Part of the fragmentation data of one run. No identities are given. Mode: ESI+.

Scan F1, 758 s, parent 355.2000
m/z (Th) | Abund
:-: | :-:
119.085 | 16.2
167.066 | 4.3
179.066 | 11.8
215.043 | 7.1
221.149 | 100.0
249.144 | 58.7
285.008 | 4.1
285.122 | 4.2
291.227 | 7.0
319.222 | 68.2
355.197 | 4.3

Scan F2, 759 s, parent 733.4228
m/z (Th) | Abund
:-: | :-:
183.996 | 60.9
184.969 | 12.1
221.074 | 20.0
249.093 | 14.6
319.194 | 100.0
715.255 | 8.2
716.308 | 12.7

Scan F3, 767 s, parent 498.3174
m/z (Th) | Abund
:-: | :-:
261.993 | 8.7
272.046 | 100.0
273.063 | 99.1
378.142 | 14.0
411.184 | 11.0
421.161 | 21.4
422.143 | 96.4
435.207 | 13.1
442.263 | 10.1
452.176 | 15.1
462.165 | 8.0
463.284 | 11.0
480.241 | 87.5
481.232 | 36.3

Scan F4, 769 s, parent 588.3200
m/z (Th) | Abund
:-: | :-:
133.064 | 12.2
135.079 | 100.0
136.083 | 55.9
137.086 | 7.4
173.094 | 7.5
174.098 | 6.3
285.146 | 22.0
286.150 | 34.8
287.152 | 22.8
325.177 | 18.3
326.180 | 31.8
327.183 | 26.9
421.225 | 5.8
571.291 | 64.5

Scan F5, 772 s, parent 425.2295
m/z (Th) | Abund
:-: | :-:
119.046 | 100.0
133.019 | 12.2
141.022 | 7.0
151.005 | 5.0
161.072 | 10.8
187.071 | 7.0
215.043 | 19.2
233.057 | 5.7
275.123 | 19.5
291.120 | 20.1
408.303 | 5.5

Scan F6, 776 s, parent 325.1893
m/z (Th) | Abund
:-: | :-:
135.020 | 55.5
173.042 | 8.1
269.086 | 100.0
307.164 | 18.2

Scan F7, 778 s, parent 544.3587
m/z (Th) | Abund
:-: | :-:
285.175 | 4.1
403.213 | 9.5
471.285 | 10.9
496.321 | 37.6
501.312 | 5.9
508.343 | 5.9
509.305 | 9.0
513.433 | 4.5
514.324 | 77.8
526.297 | 100.0
527.334 | 81.5
535.640 | 14.2

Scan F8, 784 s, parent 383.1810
m/z (Th) | Abund
:-: | :-:
119.085 | 100.0
133.064 | 7.1
232.131 | 6.2
233.149 | 17.3
269.126 | 5.7
277.139 | 6.3
282.129 | 5.8
283.123 | 17.2
313.115 | 9.7
317.207 | 8.0
345.237 | 6.4
347.217 | 21.9
365.209 | 7.5
383.181 | 30.0

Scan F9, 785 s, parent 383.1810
m/z (Th) | Abund
:-: | :-:
119.062 | 53.1
215.026 | 11.1
233.103 | 18.1
247.121 | 9.5
283.093 | 12.3
313.105 | 15.6
327.117 | 29.2
337.106 | 12.1
347.204 | 53.8
353.180 | 7.9
355.189 | 15.8
364.294 | 10.7
365.215 | 100.0
366.210 | 10.4

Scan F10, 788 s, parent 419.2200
m/z (Th) | Abund
:-: | :-:
107.036 | 9.2
135.011 | 90.1
285.113 | 27.7
325.137 | 10.1
345.193 | 17.6
349.239 | 20.4
363.175 | 33.8
373.194 | 13.4
383.197 | 39.8
384.308 | 13.5
385.293 | 9.8
391.210 | 7.0
401.232 | 54.6
402.326 | 100.0

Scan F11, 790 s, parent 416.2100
m/z (Th) | Abund
:-: | :-:
119.055 | 100.0
120.059 | 56.1
126.991 | 8.9
133.020 | 5.2
277.075 | 5.1
278.086 | 6.8
295.096 | 16.4
296.095 | 23.5
398.263 | 7.4

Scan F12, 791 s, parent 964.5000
m/z (Th) | Abund
:-: | :-:
493.241 | 20.7
494.290 | 42.9
495.275 | 32.5
777.486 | 5.2
778.492 | 29.1
779.437 | 100.0
929.571 | 5.7
946.581 | 19.1
947.590 | 50.0

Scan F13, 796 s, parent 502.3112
m/z (Th) | Abund
:-: | :-:
317.094 | 4.2
361.237 | 32.9
415.271 | 7.2
429.184 | 4.4
431.410 | 8.4
432.342 | 5.1
446.293 | 6.4
456.276 | 5.7
466.279 | 7.9
467.256 | 8.2
472.072 | 40.9
484.294 | 33.8
485.274 | 100.0
494.349 | 14.9

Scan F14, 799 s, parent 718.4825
m/z (Th) | Abund
:-: | :-:
184.027 | 100.0
577.550 | 55.9
658.453 | 6.4
683.305 | 4.9
700.345 | 19.2
701.455 | 66.8
710.139 | 5.6

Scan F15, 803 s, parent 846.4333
m/z (Th) | Abund
:-: | :-:
543.404 | 4.3
660.650 | 6.5
661.632 | 100.0
811.212 | 12.2
827.749 | 4.8
828.690 | 14.5
829.537 | 12.6

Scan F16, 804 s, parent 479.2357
m/z (Th) | Abund
:-: | :-:
212.965 | 4.9
405.187 | 8.8
409.341 | 2.9
419.227 | 3.3
423.201 | 7.0
433.190 | 7.0
443.288 | 6.0
447.339 | 2.2
451.208 | 2.1
461.179 | 32.0
462.249 | 7.8
470.174 | 3.9
470.906 | 2.6
479.242 | 100.0

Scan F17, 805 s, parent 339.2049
m/z (Th) | Abund
:-: | :-:
239.080 | 15.1
265.165 | 4.3
269.099 | 7.6
277.151 | 9.8
279.137 | 6.0
283.103 | 100.0
295.147 | 20.9
303.218 | 8.2
321.189 | 20.5

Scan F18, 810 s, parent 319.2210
m/z (Th) | Abund
:-: | :-:
221.146 | 18.2
249.128 | 100.0
249.770 | 5.5
263.112 | 6.7
291.227 | 14.3
301.181 | 19.7
319.221 | 6.1

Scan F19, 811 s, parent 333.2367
m/z (Th) | Abund
:-: | :-:
127.026 | 6.5
233.118 | 49.3
235.086 | 8.6
263.131 | 52.5
273.218 | 6.2
277.121 | 16.5
287.188 | 16.8
291.131 | 7.5
297.148 | 8.5
303.214 | 16.7
305.203 | 11.7
314.255 | 14.1
315.197 | 100.0
316.166 | 6.5

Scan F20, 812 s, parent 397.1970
m/z (Th) | Abund
:-: | :-:
119.041 | 100.0
133.020 | 7.4
247.092 | 7.1
263.114 | 17.2
277.115 | 5.4
379.226 | 18.4

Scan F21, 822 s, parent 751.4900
m/z (Th) | Abund
:-: | :-:
362.220 | 5.1
364.217 | 21.3
365.246 | 18.0
387.280 | 9.0
388.241 | 9.4
390.236 | 13.3
391.218 | 11.9
610.577 | 6.9
691.457 | 100.0
721.256 | 11.7
733.506 | 23.0
734.476 | 96.5

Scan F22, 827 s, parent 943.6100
m/z (Th) | Abund
:-: | :-:
882.728 | 10.8
883.630 | 100.0
925.746 | 4.5
926.629 | 99.2

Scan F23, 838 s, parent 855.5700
m/z (Th) | Abund
:-: | :-:
794.627 | 20.0
795.573 | 100.0
837.604 | 54.4
838.569 | 85.8

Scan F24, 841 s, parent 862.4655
m/z (Th) | Abund
:-: | :-:
677.528 | 9.6
775.524 | 5.4
826.463 | 4.5
827.438 | 100.0
844.647 | 9.8
845.538 | 7.1

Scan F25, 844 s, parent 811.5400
m/z (Th) | Abund
:-: | :-:
750.649 | 7.8
751.540 | 69.8
793.595 | 21.1
794.536 | 100.0
795.165 | 4.6

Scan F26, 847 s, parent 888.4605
m/z (Th) | Abund
:-: | :-:
419.161 | 7.5
493.260 | 100.0
569.369 | 9.5
703.370 | 45.6
737.326 | 30.9
777.430 | 79.0
871.549 | 13.1

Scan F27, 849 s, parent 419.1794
m/z (Th) | Abund
:-: | :-:
120.055 | 8.9
134.977 | 62.9
267.160 | 11.5
317.242 | 17.7
325.258 | 7.7
345.226 | 42.4
349.263 | 56.7
363.192 | 32.3
373.226 | 13.1
375.308 | 14.8
383.184 | 100.0
401.247 | 79.8
402.234 | 12.9
410.780 | 7.7

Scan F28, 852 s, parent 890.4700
m/z (Th) | Abund
:-: | :-:
420.450 | 5.6
493.324 | 31.9
494.282 | 64.8
495.245 | 47.9
571.343 | 5.8
704.468 | 19.0
705.521 | 49.7
738.506 | 12.0
739.440 | 32.5
778.319 | 22.8
779.437 | 100.0
855.514 | 16.8
872.534 | 14.7
873.580 | 29.7

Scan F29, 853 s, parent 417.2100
m/z (Th) | Abund
:-: | :-:
119.069 | 100.0
120.065 | 73.2
121.069 | 19.6
127.001 | 6.8
133.026 | 4.6
157.041 | 4.8
278.184 | 5.4
279.132 | 7.2
295.159 | 5.9
296.116 | 18.2
297.118 | 27.8
347.243 | 9.5
361.188 | 4.9
399.267 | 17.6

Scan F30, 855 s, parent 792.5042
m/z (Th) | Abund
:-: | :-:
607.583 | 16.0
651.546 | 11.8
749.526 | 100.0

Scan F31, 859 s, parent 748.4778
m/z (Th) | Abund
:-: | :-:
133.085 | 6.2
184.072 | 100.0
185.075 | 11.7
186.076 | 4.3
266.281 | 6.8
364.258 | 11.2
385.270 | 35.2

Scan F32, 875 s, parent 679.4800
m/z (Th) | Abund
:-: | :-:
619.466 | 12.6
661.549 | 45.1
662.427 | 100.0

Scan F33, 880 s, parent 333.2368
m/z (Th) | Abund
:-: | :-:
122.006 | 6.0
221.038 | 6.0
233.130 | 42.1
249.016 | 56.3
263.149 | 100.0
270.242 | 11.1
277.104 | 57.7
287.159 | 11.9
297.224 | 7.7
303.230 | 15.2
305.223 | 11.4
314.283 | 34.8
315.218 | 83.3
316.157 | 7.6

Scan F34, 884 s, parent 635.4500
m/z (Th) | Abund
:-: | :-:
575.443 | 14.4
617.516 | 53.6
618.420 | 100.0

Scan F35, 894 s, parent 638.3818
m/z (Th) | Abund
:-: | :-:
620.466 | 100.0
621.422 | 42.6

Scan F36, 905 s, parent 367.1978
m/z (Th) | Abund
:-: | :-:
261.144 | 24.0
269.126 | 7.8
297.121 | 84.6
303.227 | 4.9
315.131 | 6.4
331.222 | 58.6
339.204 | 5.8
367.198 | 100.0

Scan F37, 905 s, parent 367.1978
m/z (Th) | Abund
:-: | :-:
297.084 | 100.0
311.147 | 4.5
331.196 | 64.6
339.173 | 6.3
349.243 | 12.2

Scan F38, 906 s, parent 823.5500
m/z (Th) | Abund
:-: | :-:
235.027 | 6.5
291.154 | 7.6
763.518 | 100.0
806.512 | 59.8
807.527 | 16.3

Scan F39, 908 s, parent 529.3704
m/z (Th) | Abund
:-: | :-:
133.041 | 18.5
177.085 | 16.5
279.128 | 7.8
291.234 | 28.3
292.224 | 28.7
335.267 | 43.5
336.271 | 56.3
403.260 | 84.3
404.252 | 100.0
441.332 | 8.2
442.350 | 14.5
485.396 | 7.8
486.379 | 18.3
487.370 | 13.0

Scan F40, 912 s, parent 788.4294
m/z (Th) | Abund
:-: | :-:
184.012 | 15.4
393.189 | 4.2
419.220 | 8.7
603.558 | 23.7
677.373 | 33.6
753.431 | 100.0

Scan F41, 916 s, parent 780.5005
m/z (Th) | Abund
:-: | :-:
191.033 | 4.2
235.053 | 21.4
247.154 | 5.9
279.089 | 9.0
291.190 | 25.1
317.209 | 4.0
323.089 | 5.1
335.211 | 14.1
637.355 | 6.6
719.506 | 5.2
720.520 | 43.0
762.815 | 7.4
763.505 | 100.0

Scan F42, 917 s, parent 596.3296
m/z (Th) | Abund
:-: | :-:
184.072 | 100.0

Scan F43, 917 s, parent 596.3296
m/z (Th) | Abund
:-: | :-:
184.013 | 100.0

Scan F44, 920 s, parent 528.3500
m/z (Th) | Abund
:-: | :-:
385.268 | 5.9
386.260 | 18.9
387.275 | 25.4
485.349 | 100.0
510.297 | 4.1

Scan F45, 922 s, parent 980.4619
m/z (Th) | Abund
:-: | :-:
227.042 | 7.7
493.248 | 100.0
511.189 | 21.0
737.447 | 4.7
777.398 | 91.1
795.350 | 68.5
945.464 | 4.3
962.696 | 8.1
963.492 | 16.0

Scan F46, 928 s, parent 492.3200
m/z (Th) | Abund
:-: | :-:
121.064 | 12.6
133.086 | 9.6
173.053 | 6.9
184.073 | 19.0
361.153 | 8.0
362.156 | 9.3
363.166 | 10.0
364.291 | 9.6
380.164 | 11.4
418.217 | 16.7
422.325 | 15.7
455.350 | 16.7
456.350 | 31.5
492.325 | 100.0

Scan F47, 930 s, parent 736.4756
m/z (Th) | Abund
:-: | :-:
235.055 | 19.0
247.156 | 5.8
279.093 | 8.1
291.207 | 26.4
323.092 | 4.4
335.210 | 13.0
593.329 | 7.9
676.486 | 22.0
718.878 | 5.3
719.492 | 100.0

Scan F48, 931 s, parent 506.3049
m/z (Th) | Abund
:-: | :-:
265.125 | 7.5
488.426 | 6.9
489.326 | 100.0

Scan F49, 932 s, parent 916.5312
m/z (Th) | Abund
:-: | :-:
194.977 | 7.1
238.996 | 11.8
247.141 | 11.6
283.024 | 53.9
291.164 | 46.6
299.135 | 6.6
317.182 | 7.2
327.051 | 18.7
335.201 | 28.5
343.265 | 6.6
371.086 | 7.8
503.258 | 6.2
773.371 | 11.7
899.523 | 100.0

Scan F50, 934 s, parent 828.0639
m/z (Th) | Abund
:-: | :-:
339.958 | 39.2
453.982 | 100.0
810.983 | 52.2

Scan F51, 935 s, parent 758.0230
m/z (Th) | Abund
:-: | :-:
184.072 | 100.0
340.002 | 47.6

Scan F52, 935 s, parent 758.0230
m/z (Th) | Abund
:-: | :-:
184.005 | 40.3
339.947 | 100.0
698.586 | 4.4
739.372 | 6.5
740.396 | 19.6
741.106 | 14.0

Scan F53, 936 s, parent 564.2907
m/z (Th) | Abund
:-: | :-:
119.085 | 100.0
127.149 | 4.4
133.064 | 17.3
193.008 | 4.1
203.189 | 5.8
230.922 | 4.0
325.051 | 4.2
349.155 | 4.8
367.165 | 30.7
417.985 | 4.0
423.193 | 6.0

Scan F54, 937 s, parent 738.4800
m/z (Th) | Abund
:-: | :-:
235.057 | 14.2
236.064 | 8.7
279.070 | 5.9
280.086 | 4.4
291.195 | 15.1
292.183 | 15.1
293.173 | 7.6
335.209 | 6.2
336.224 | 8.8
337.211 | 5.7
595.314 | 7.7
720.443 | 14.6
721.472 | 100.0
722.149 | 5.7

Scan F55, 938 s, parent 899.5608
m/z (Th) | Abund
:-: | :-:
296.151 | 22.7
471.319 | 16.3
484.330 | 28.8
515.325 | 19.4
528.385 | 40.6
572.391 | 43.6
616.455 | 27.2
660.471 | 39.3
704.549 | 18.0
748.544 | 100.0
751.445 | 19.7
764.529 | 23.7
765.484 | 16.6
808.592 | 61.0

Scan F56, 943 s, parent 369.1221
m/z (Th) | Abund
:-: | :-:
119.055 | 2.1
167.062 | 1.6
297.113 | 2.2
298.102 | 5.4
299.102 | 14.7
313.148 | 10.0
327.101 | 2.2
331.256 | 2.8
332.212 | 1.4
333.253 | 1.4
341.219 | 1.9
350.257 | 1.1
351.210 | 7.0
369.117 | 100.0

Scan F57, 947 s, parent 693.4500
m/z (Th) | Abund
:-: | :-:
191.034 | 4.3
235.053 | 16.0
236.058 | 6.6
279.075 | 7.3
291.185 | 15.1
292.175 | 16.4
335.231 | 7.2
336.220 | 10.7
549.293 | 4.0
550.294 | 10.0
675.573 | 7.0
676.461 | 100.0
677.182 | 4.4

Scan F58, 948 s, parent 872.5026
m/z (Th) | Abund
:-: | :-:
194.964 | 8.5
238.991 | 10.6
247.155 | 13.4
283.026 | 55.0
291.188 | 58.2
299.181 | 8.1
317.299 | 8.3
327.085 | 19.3
335.245 | 31.2
371.114 | 7.6
546.287 | 8.9
729.378 | 15.0
854.757 | 7.5
855.528 | 100.0

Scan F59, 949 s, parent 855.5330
m/z (Th) | Abund
:-: | :-:
296.169 | 22.5
340.191 | 24.2
440.328 | 22.0
471.314 | 23.0
484.362 | 35.5
528.417 | 45.6
572.441 | 34.1
616.460 | 35.9
704.517 | 100.0
707.424 | 19.7
720.546 | 21.2
721.469 | 22.2
748.544 | 22.3
764.544 | 56.6

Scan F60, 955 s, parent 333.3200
m/z (Th) | Abund
:-: | :-:
102.130 | 20.0
122.081 | 50.4
270.276 | 40.9
284.291 | 26.4
333.317 | 100.0

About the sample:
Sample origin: Homo sapiens
MS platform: LTQ Orbitrap Velos
Preparation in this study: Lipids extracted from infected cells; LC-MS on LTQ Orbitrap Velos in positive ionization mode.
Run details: material: cells; method: lipidomics, positive ionization, LTQ Orbitrap Velos; dose: MOI 5; treatment: mock infection; time: 24 h post-infection; strain: 2B4
Title: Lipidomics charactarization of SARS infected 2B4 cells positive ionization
